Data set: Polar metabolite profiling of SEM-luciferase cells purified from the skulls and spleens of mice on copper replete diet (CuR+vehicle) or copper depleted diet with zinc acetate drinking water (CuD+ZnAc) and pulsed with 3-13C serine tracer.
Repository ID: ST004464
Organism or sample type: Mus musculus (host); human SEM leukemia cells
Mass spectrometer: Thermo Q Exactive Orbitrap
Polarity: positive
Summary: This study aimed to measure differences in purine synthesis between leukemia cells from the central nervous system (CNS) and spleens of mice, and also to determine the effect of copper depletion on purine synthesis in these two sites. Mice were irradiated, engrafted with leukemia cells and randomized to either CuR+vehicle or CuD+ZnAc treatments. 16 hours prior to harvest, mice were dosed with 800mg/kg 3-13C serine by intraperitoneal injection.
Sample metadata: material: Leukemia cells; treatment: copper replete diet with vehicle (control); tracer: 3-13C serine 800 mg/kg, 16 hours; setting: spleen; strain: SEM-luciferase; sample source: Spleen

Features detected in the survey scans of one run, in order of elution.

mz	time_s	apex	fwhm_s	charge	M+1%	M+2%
184.081	561	7.5e5	36	-	-	-
132.076	561	7.3e5	16	-	-	-
449.979	561	5.7e5	20	1	39	-
255.002	561	5.6e5	21	-	-	-
509.010	561	5.4e5	20	1	31	-
708.480	561	2.6e5	44	-	-	-
247.087	561	2.4e5	33	-	-	-
71.939	561	2.1e5	45	-	-	-
845.410	561	2.1e5	33	-	-	-
297.123	561	2.1e5	63	-	-	-
249.102	561	2.0e5	54	-	-	-
264.064	561	1.8e5	12	-	-	-
473.235	561	1.7e5	13	-	-	-
533.354	561	1.6e5	90	-	-	-
784.553	561	1.6e5	16	-	-	-
433.070	561	1.6e5	16	-	-	-
192.032	561	1.5e5	8	-	-	-
242.207	561	1.4e5	8	-	-	-
132.101	561	1.4e5	81	-	-	-
224.125	561	1.4e5	9	-	-	-
190.070	561	1.3e5	7	-	-	-
131.162	562	6.0e5	159	-	-	-
73.076	562	5.1e5	6	-	-	-
492.005	562	4.9e5	17	-	-	-
660.009	562	4.8e5	15	1	45	-
112.086	562	4.8e5	7	-	-	-
260.045	562	4.5e5	13	-	-	-
310.101	562	3.9e5	36	-	-	-
427.062	562	3.2e5	24	-	-	-
365.087	562	2.8e5	23	-	-	-
663.980	562	2.7e5	13	-	-	-
324.078	562	2.6e5	17	-	-	-
206.064	562	2.5e5	48	-	-	-
433.014	562	2.2e5	16	-	-	-
855.036	562	2.2e5	8	-	-	-
386.073	562	2.0e5	16	-	-	-
97.076	562	1.9e5	13	-	-	-
296.052	562	1.8e5	9	-	-	-
247.160	562	1.8e5	55	-	-	-
403.096	562	1.8e5	23	-	-	-
274.033	562	1.8e5	14	-	-	-
115.050	562	1.8e5	66	-	-	-
755.110	562	1.8e5	7	-	-	-
144.987	562	1.6e5	20	-	-	-
429.264	562	1.5e5	21	-	-	-
208.168	562	1.4e5	24	-	-	-
156.065	562	1.4e5	10	-	-	-
489.332	562	1.3e5	10	-	-	-
211.069	562	1.2e5	15	-	-	-
235.052	564	7.3e5	26	-	-	-
191.065	564	6.4e5	20	-	-	-
103.131	564	4.2e5	143	-	-	-
256.024	564	3.5e5	26	-	-	-
146.044	564	3.2e5	24	-	-	-
646.010	564	2.2e5	12	-	-	-
413.371	564	2.0e5	116	-	-	-
139.057	564	1.8e5	6	-	-	-
451.024	564	1.8e5	9	-	-	-
275.079	564	1.8e5	22	-	-	-
184.058	564	1.7e5	15	-	-	-
236.091	564	1.7e5	22	-	-	-
168.157	564	1.6e5	102	-	-	-
170.044	564	1.3e5	8	-	-	-
199.143	564	1.3e5	12	-	-	-
168.065	565	5.3e5	16	-	-	-
178.070	565	4.1e5	24	-	-	-
253.061	565	4.0e5	28	-	-	-
257.036	565	2.8e5	17	-	-	-
255.058	565	2.7e5	15	-	-	-
156.028	565	2.2e5	29	-	-	-
184.086	565	2.0e5	20	-	-	-
370.033	565	1.6e5	13	-	-	-
113.023	565	1.5e5	21	-	-	-
194.084	565	1.4e5	17	-	-	-
174.039	566	8.3e5	16	-	-	-
422.013	566	8.2e5	15	-	-	-
239.027	566	6.9e5	13	-	-	-
424.066	566	6.6e5	16	-	-	-
407.021	566	5.9e5	15	-	-	-
131.033	566	5.9e5	23	-	-	-
325.062	566	4.9e5	18	-	-	-
340.071	566	4.5e5	20	-	-	-
307.054	566	4.1e5	22	-	-	-
126.054	566	3.2e5	17	-	-	-
652.018	566	2.9e5	14	-	-	-
426.966	566	2.2e5	14	-	-	-
237.031	566	2.2e5	17	-	-	-
297.023	566	2.2e5	12	-	-	-
128.034	566	2.1e5	109	-	-	-
233.072	566	1.9e5	26	-	-	-
381.023	566	1.8e5	15	-	-	-
294.072	566	1.4e5	18	-	-	-
297.045	566	1.4e5	21	-	-	-
135.101	566	1.3e5	9	-	-	-
388.125	566	1.3e5	7	-	-	-
233.022	567	6.4e5	15	-	-	-
324.045	567	5.7e5	13	-	-	-
285.085	567	3.2e5	57	-	-	-
375.072	567	1.8e5	34	-	-	-
271.037	567	1.6e5	16	-	-	-
